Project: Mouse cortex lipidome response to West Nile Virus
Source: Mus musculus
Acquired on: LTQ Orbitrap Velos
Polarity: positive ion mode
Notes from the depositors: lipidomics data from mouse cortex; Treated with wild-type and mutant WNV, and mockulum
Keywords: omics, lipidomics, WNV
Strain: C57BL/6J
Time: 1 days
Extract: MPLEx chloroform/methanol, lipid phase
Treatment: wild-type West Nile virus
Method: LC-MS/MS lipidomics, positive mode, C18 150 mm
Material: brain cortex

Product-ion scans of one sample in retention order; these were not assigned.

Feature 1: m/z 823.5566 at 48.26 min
m/z: 387.280 403.353 432.251 466.410 511.166 532.280 552.540 569.409 601.178 637.505 638.523 661.599 762.427 763.724 773.457 780.598 787.687 805.828
int: 34 40 16 30 76 33 34 49 16 24 23 19 13 25 26 29 13 100

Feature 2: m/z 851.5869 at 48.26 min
m/z: 102.055 104.992 116.992 124.937 125.000 135.002 142.938 184.073 185.077 243.995 284.025 286.981 304.992 570.520 588.529 732.573 772.565 819.472
int: 29 13 5 5 6 5 9 100 11 14 4 7 6 4 14 63 14 7

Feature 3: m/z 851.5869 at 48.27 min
m/z: 184.021 311.208 324.252 385.321 496.270 566.262 607.529 666.320 696.548 710.620 732.708 753.594 772.683 805.508 806.552 808.538 820.668 833.676
int: 9 3 37 18 5 24 100 10 12 2 39 3 12 2 32 7 3 34

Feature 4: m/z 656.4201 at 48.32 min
m/z: 443.176 499.239 555.302 611.364
int: 4 100 70 16

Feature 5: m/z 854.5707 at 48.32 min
m/z: 124.999 130.071 184.073 318.869 593.247 608.627 732.582 734.581 767.454 812.578
int: 3 2 100 2 2 3 2 3 9 2

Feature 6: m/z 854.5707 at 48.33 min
m/z: 183.964 341.283 469.133 485.297 494.758 669.618 671.691 732.265 734.050 735.711 756.509 767.521 794.925 795.630 798.511 836.612 837.699 854.566
int: 6 1 1 1 1 4 2 1 1 2 2 22 3 9 1 5 2 100

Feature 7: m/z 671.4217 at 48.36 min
m/z: 173.124 175.107 199.103 203.184 269.248 383.296 385.196 386.395 573.630 607.873 608.597 611.456 612.427 613.361 633.524 652.472 653.564 654.199
int: 2 2 4 3 6 2 100 4 12 5 8 8 32 8 2 3 7 4

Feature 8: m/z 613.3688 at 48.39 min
m/z: 444.180 445.183 499.240 500.243 501.245 556.306 557.308 613.370
int: 8 11 5 48 100 5 25 2

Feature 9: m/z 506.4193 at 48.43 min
m/z: 122.917 202.145 282.015 417.932 433.376 443.265 461.208 462.738 470.330 471.305 474.459 483.328 488.443
int: 7 12 14 12 33 29 100 41 26 9 22 12 83

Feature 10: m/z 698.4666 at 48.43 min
m/z: 149.046 190.107 221.084 230.925 241.761 305.795 327.151 387.101 406.248 443.180 469.277 470.280 498.174 499.240 500.221 555.300 582.341 641.872
int: 9 5 9 5 5 6 5 7 6 16 44 12 5 100 7 19 6 5

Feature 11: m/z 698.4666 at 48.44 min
m/z: 187.143 297.354 341.253 389.741 417.231 418.242 456.076 469.278 471.347 600.455 611.425 641.599 645.620 654.849 667.521 680.375 681.227 690.013
int: 20 27 15 15 23 20 13 100 14 26 18 19 19 23 17 18 24 19

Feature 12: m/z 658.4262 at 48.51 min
m/z: 443.178 444.180 445.183 499.240 500.243 501.246 556.305 557.308
int: 3 13 13 10 62 100 6 19

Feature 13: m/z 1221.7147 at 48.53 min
m/z: 387.095 499.248 555.264 598.892 611.460 797.655 865.817 871.679 893.321 930.757 991.558 1058.590 1181.589 1203.703
int: 3 31 31 4 100 4 2 3 3 5 3 6 3 9

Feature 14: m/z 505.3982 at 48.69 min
m/z: 106.847 108.044 134.947 156.039 220.088 222.085 224.100 292.763 294.832 303.857 350.341 351.342 352.348 389.989 405.039 474.332 486.967 487.369
int: 4 11 4 12 5 61 7 4 3 3 100 7 5 4 4 9 4 5

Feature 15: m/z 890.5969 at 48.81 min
m/z: 257.971 633.427 649.385 651.553 652.657 691.351 692.381 703.666 704.543 705.535 707.562 749.366 789.386 792.365 803.265 832.642 845.570 872.520
int: 18 41 9 14 9 100 8 10 10 50 18 9 92 14 37 15 14 30

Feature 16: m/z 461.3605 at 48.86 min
m/z: 99.099 113.154 138.135 141.150 149.015 149.892 155.189 288.159 289.139 303.131 307.218 321.254 442.542 443.390
int: 27 5 2 56 10 2 45 9 88 100 19 25 3 4

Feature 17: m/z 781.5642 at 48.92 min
m/z: 184.041 185.128 266.090 389.420 479.439 482.247 524.198 543.356 657.587 683.693 762.861 763.819
int: 100 26 4 7 10 4 3 8 27 21 10 13

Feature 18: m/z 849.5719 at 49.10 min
m/z: 183.960 185.039 507.414 524.336 525.402 577.563 578.609 651.612 652.485 653.738 654.660 664.714 667.547 789.596 791.547 804.638 805.577 831.594
int: 100 17 6 10 12 8 24 26 22 22 56 10 20 6 9 16 5 17

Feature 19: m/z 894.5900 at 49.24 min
m/z: 387.419 388.215 456.300 479.718 504.277 579.245 610.287 624.615 657.574 709.459 722.625 753.472 757.521 784.644 796.701 807.517 851.594 875.696
int: 7 8 9 7 6 6 11 10 10 53 6 31 100 6 17 9 16 10

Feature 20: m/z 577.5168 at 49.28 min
m/z: 123.108 134.995 137.016 149.091 151.144 163.065 165.090 177.151 221.103 239.140 247.162 265.163 303.175 321.240 503.441 521.540 559.470 577.509
int: 2 4 2 2 3 3 4 2 3 25 11 48 2 18 9 2 1 100

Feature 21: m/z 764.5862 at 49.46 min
m/z: 108.134 109.101 119.085 129.054 184.073 266.283 364.257 370.274 401.268 420.286 577.517 578.521 579.524 623.499 666.457 692.345
int: 2 3 3 3 100 18 2 13 11 10 5 7 49 19 6 2

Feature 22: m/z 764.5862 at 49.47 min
m/z: 183.995 364.273 370.377 420.359 499.131 500.277 578.600 579.657 583.744 592.604 623.532 666.507 676.282 683.276 690.834 708.578 746.610 764.597
int: 45 10 21 22 5 6 9 88 6 5 48 38 6 9 6 5 100 37

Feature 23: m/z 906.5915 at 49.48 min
m/z: 184.084 279.802 355.046 429.075 522.317 577.783 623.574 628.574 629.594 651.644 711.708 721.579 846.481 847.504 848.574 861.699 888.648 889.690
int: 13 16 14 76 13 12 29 25 49 46 11 31 16 11 69 30 100 38

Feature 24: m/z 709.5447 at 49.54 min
m/z: 125.000 184.073 185.077 186.077 187.081
int: 2 100 34 28 4

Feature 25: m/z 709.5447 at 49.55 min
m/z: 183.988 184.985 185.984 186.995 691.610
int: 100 45 31 6 2

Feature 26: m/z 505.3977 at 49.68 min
m/z: 129.003 147.030 264.308 333.336 351.172 417.254 432.658 487.765
int: 21 100 51 64 27 86 19 38

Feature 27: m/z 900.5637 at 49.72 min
m/z: 496.236 508.485 529.466 572.221 616.089 637.318 658.541 689.360 715.341 716.097 759.470 760.554 802.494 813.496 844.634 866.775 868.434 882.630
int: 14 12 8 19 8 9 11 12 100 10 28 11 39 36 8 11 8 45

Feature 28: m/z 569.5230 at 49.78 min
m/z: 183.085 285.106 343.261 355.213 401.301 481.363 511.419 513.357 526.342 533.913 548.464 551.309
int: 26 31 22 21 36 100 29 59 62 31 77 91

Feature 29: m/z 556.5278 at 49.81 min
m/z: 129.173 173.009 215.065 290.259 428.404 450.239 471.489 498.262 500.351
int: 8 10 6 12 6 8 13 4 100

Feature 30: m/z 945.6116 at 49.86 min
m/z: 284.181 319.105 341.137 363.241 435.403 452.448 511.315 561.599 607.473 624.775 627.697 741.668 759.424 760.450 761.059 858.456 927.759 928.612
int: 5 8 7 5 5 5 4 7 7 6 13 8 11 100 7 22 20 6

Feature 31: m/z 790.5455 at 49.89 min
m/z: 91.054 95.085 117.070 131.086 184.073 185.076 292.299 294.316 341.304 352.262 370.272 392.291 399.253 524.276 605.541 649.510 651.527 692.559
int: 5 5 4 4 100 8 5 4 12 4 9 7 5 5 6 5 5 24

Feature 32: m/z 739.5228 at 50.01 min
m/z: 307.205 353.207 355.121 373.347 398.373 399.243 411.394 446.371 455.347 569.448 597.473 598.499 641.512 709.460 711.726 712.596 721.365 722.236
int: 22 100 80 31 33 19 18 33 35 43 21 52 68 38 22 18 36 43

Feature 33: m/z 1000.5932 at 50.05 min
m/z: 347.176 350.141 614.292 627.701 651.734 735.366 791.044 806.625 807.376 818.395 859.759 899.809 912.748 926.919 942.728 956.363 982.737 983.611
int: 8 9 7 9 24 5 7 100 8 9 7 6 6 7 17 7 32 6

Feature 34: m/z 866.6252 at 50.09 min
m/z: 550.384 602.402 603.393 607.467 651.634 652.659 663.562 680.661 681.585 715.757 729.547 750.498 763.720 807.571 808.580 821.722 848.563 849.454
int: 6 8 7 6 28 100 9 10 46 5 6 9 6 23 99 13 37 10

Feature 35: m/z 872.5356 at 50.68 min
m/z: 120.966 124.037 222.014 487.222 651.534 673.516
int: 19 7 100 2 9 22

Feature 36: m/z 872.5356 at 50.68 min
m/z: 221.971 651.579 673.559 771.543
int: 80 16 84 100

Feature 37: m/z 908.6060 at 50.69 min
m/z: 258.082 283.047 626.701 627.613 628.597 647.537 648.661 649.642 650.514 651.518 667.510 734.646 736.551 743.465 769.182 807.524 821.465 892.574
int: 3 26 3 11 3 3 4 100 12 13 3 4 53 3 2 4 3 2

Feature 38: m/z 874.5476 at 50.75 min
m/z: 120.966 124.037 222.013 223.017 224.018 653.541 673.515 674.518 675.523
int: 23 7 100 17 11 9 2 4 20

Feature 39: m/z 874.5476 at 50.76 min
m/z: 221.937 222.911 223.932 651.562 652.592 653.589 673.622 674.587 675.531 676.355 689.473 771.689 772.594 773.490 774.250
int: 100 16 6 3 14 11 13 72 53 2 4 13 83 64 3

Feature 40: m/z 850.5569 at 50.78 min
m/z: 184.057 269.307 293.193 311.266 341.233 367.261 506.421 651.569 652.319 665.585 738.703 749.465 752.643 763.557 832.608
int: 3 3 3 3 6 12 3 100 2 5 2 7 5 3 7

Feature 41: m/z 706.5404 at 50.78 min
m/z: 183.999 339.959 345.969 403.434 422.001 450.510 482.407 662.773 665.324 680.116 688.603
int: 22 21 11 55 22 40 43 63 43 100 37

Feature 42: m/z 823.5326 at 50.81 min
m/z: 176.992 184.073 195.003 196.006 197.007 341.304 342.308 343.311 629.540 649.517 650.517 651.522 669.531 823.526
int: 4 2 100 14 11 3 4 3 8 2 3 24 2 2

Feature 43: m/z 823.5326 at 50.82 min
m/z: 194.963 629.613 649.572 650.632 651.567 652.234 669.643
int: 5 7 13 18 100 4 2

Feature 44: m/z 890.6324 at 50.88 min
m/z: 237.929 239.957 242.038 627.630 649.644 671.501 672.474 691.686 705.521 706.369 707.349 708.393 789.494 793.603 805.461 831.454 832.595 872.714
int: 7 3 3 2 6 2 4 11 10 4 100 8 20 2 3 48 5 4

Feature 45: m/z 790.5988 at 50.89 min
m/z: 183.998 341.350 352.380 506.368 524.329 603.561 604.541 605.548 647.533 648.599 649.541 650.499 651.555 653.600 692.674 732.621 772.672 773.603
int: 22 10 2 3 4 11 18 100 2 4 81 15 10 5 42 3 4 2

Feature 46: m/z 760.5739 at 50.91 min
m/z: 165.903 184.033 185.136 186.136 378.136 503.278 505.328 513.358 566.149 595.116 636.621 662.553 673.467 691.439 742.417
int: 3 100 8 7 5 13 3 7 2 4 10 13 15 7 12

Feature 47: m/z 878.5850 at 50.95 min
m/z: 370.108 556.385 583.407 594.195 595.265 613.185 623.537 627.614 651.564 724.175 729.468 745.638 764.600 774.787 791.488 835.761 860.630 861.543
int: 9 12 9 6 10 6 14 5 15 6 10 5 100 6 8 6 9 13

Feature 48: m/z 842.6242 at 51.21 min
m/z: 187.090 198.001 283.006 423.373 577.550 586.423 623.659 624.971 656.695 657.318 658.364 667.197 679.642 757.927 780.415 783.818 784.653 824.716
int: 12 13 12 19 9 21 23 36 11 10 11 22 14 16 15 34 100 31

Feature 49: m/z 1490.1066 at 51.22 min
m/z: 706.579 732.563 733.286 746.629 758.579 772.635 782.642 783.529 856.794 915.690 941.728 1431.033
int: 3 93 3 15 100 17 4 2 3 9 5 7

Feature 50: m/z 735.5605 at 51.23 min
m/z: 125.000 184.073 185.077 186.077 187.081
int: 4 100 31 23 3

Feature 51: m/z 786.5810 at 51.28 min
m/z: 125.000 184.073 185.077 186.077 187.081
int: 4 100 42 40 9

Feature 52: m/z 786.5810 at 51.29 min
m/z: 184.062 185.034 185.978 187.070 341.197 480.349 481.456 528.419 645.563
int: 100 37 48 11 2 3 2 3 7

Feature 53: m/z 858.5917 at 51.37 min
m/z: 183.984 207.986 500.281 552.311 572.361 651.468 673.507 691.613 760.688 771.488 772.989 806.734
int: 84 18 3 2 8 31 100 9 6 46 3 3

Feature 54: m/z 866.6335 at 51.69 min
m/z: 184.128 232.024 244.124 323.273 444.440 482.359 497.425 599.675 681.934 683.449 684.553 723.428 725.775 803.382 807.346 808.691 834.861 848.743
int: 8 2 5 2 2 2 4 5 6 50 7 2 3 3 41 100 4 8

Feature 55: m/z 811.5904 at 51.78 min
m/z: 125.000 184.073 185.077 186.077 187.081
int: 4 100 31 21 3

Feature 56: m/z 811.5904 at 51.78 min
m/z: 184.018 184.986 185.981 187.115 524.519 713.497 811.595
int: 100 37 22 4 2 26 3

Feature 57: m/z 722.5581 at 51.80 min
m/z: 183.984 185.114 186.070 428.443 466.884 559.674 576.560 581.454 598.515 599.203 605.281 624.593
int: 100 58 21 7 4 2 6 7 62 8 13 7

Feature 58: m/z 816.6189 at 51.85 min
m/z: 391.150 532.538 542.570 550.310 631.566 675.630 716.749 718.633 734.637 758.664 772.969 799.941
int: 9 10 6 3 42 100 11 43 12 14 7 14

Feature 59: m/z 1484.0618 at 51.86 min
m/z: 466.396 720.646 721.593 722.381 723.456 724.923 759.444 762.757 763.576 764.603 777.751 808.543 820.808 1146.883 1422.034 1424.339 1425.282 1466.096
int: 2 100 20 11 5 2 7 9 12 2 5 3 2 5 2 6 7 3

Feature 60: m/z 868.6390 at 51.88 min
m/z: 262.065 497.261 564.418 600.671 630.123 643.794 661.514 683.400 777.908 781.464 797.826 809.651 849.899 850.721 851.636
int: 31 17 31 49 11 33 24 5 23 15 52 33 23 45 100

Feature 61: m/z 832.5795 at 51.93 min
m/z: 184.015 413.106 522.387 549.141 550.263 649.755 734.470 745.568 773.494 788.549
int: 82 3 3 3 3 11 4 2 100 4

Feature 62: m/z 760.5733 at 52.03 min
m/z: 184.032 184.983 199.197 223.085 331.389 405.308 503.281
int: 100 24 3 7 5 4 14

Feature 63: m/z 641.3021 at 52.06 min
m/z: 249.268 255.275 267.194 283.208 284.294 311.216 340.009 355.365 623.266 624.222
int: 5 2 60 9 3 2 21 12 11 100

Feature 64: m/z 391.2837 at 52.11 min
m/z: 172.936 175.138 213.255 226.178 242.103 251.151 279.218 292.191 298.098 373.340
int: 48 11 21 32 42 14 39 12 73 100

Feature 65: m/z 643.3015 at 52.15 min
m/z: 249.306 251.239 267.212 268.337 269.306 339.989 341.041 342.079 624.710 626.152 626.844
int: 3 2 34 7 13 6 6 10 5 100 2

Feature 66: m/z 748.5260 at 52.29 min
m/z: 183.999 185.022 361.247 388.234 607.516 624.602 730.513
int: 10 3 22 100 10 2 12

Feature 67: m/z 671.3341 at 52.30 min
m/z: 355.344 572.667 612.452 627.089 657.351
int: 14 37 70 64 100

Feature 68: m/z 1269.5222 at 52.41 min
m/z: 487.380 619.566 621.423 637.345 643.641 939.635 1011.708 1047.887 1057.172 1128.846 1208.867 1211.150 1213.403 1218.142 1234.720 1252.076 1252.955 1262.821
int: 35 24 23 67 78 39 44 37 32 42 26 34 46 45 50 100 27 60

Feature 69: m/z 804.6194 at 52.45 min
m/z: 118.993 124.999 146.981 153.088 159.188 184.073 203.914 274.104 306.700 313.275 489.235 599.504 619.602 621.483 669.816 694.372 735.375 745.475
int: 3 3 57 3 3 45 3 3 3 7 4 15 3 100 3 3 3 11

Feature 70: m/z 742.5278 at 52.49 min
m/z: 183.983 313.379 330.179 428.284 484.572 485.399 503.461 579.906 599.542 600.521 601.586 606.482 643.570 644.716 645.622 723.647 724.626 725.624
int: 17 8 10 16 10 23 12 8 12 60 89 8 40 14 9 100 10 14

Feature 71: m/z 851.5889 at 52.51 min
m/z: 341.282 395.357 564.385 652.521 669.296 684.302 697.478 711.456 748.158 753.702 757.897 758.927 835.027
int: 47 22 29 100 10 34 31 9 47 39 17 8 38

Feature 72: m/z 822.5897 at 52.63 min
m/z: 183.981 185.002 186.047 637.612 638.281 639.762 763.496
int: 100 30 8 3 2 3 27

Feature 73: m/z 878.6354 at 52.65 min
m/z: 458.362 491.384 574.294 623.653 637.622 680.222 693.653 734.503 757.818 791.715 800.815 806.320 815.318 818.320 820.743 860.670 869.077 878.646
int: 8 8 10 6 21 5 8 5 6 6 7 7 5 14 6 29 8 100

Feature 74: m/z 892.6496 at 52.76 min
m/z: 128.137 184.073 274.771 397.147 415.160 599.505 709.415 710.421
int: 6 15 6 15 13 10 100 9
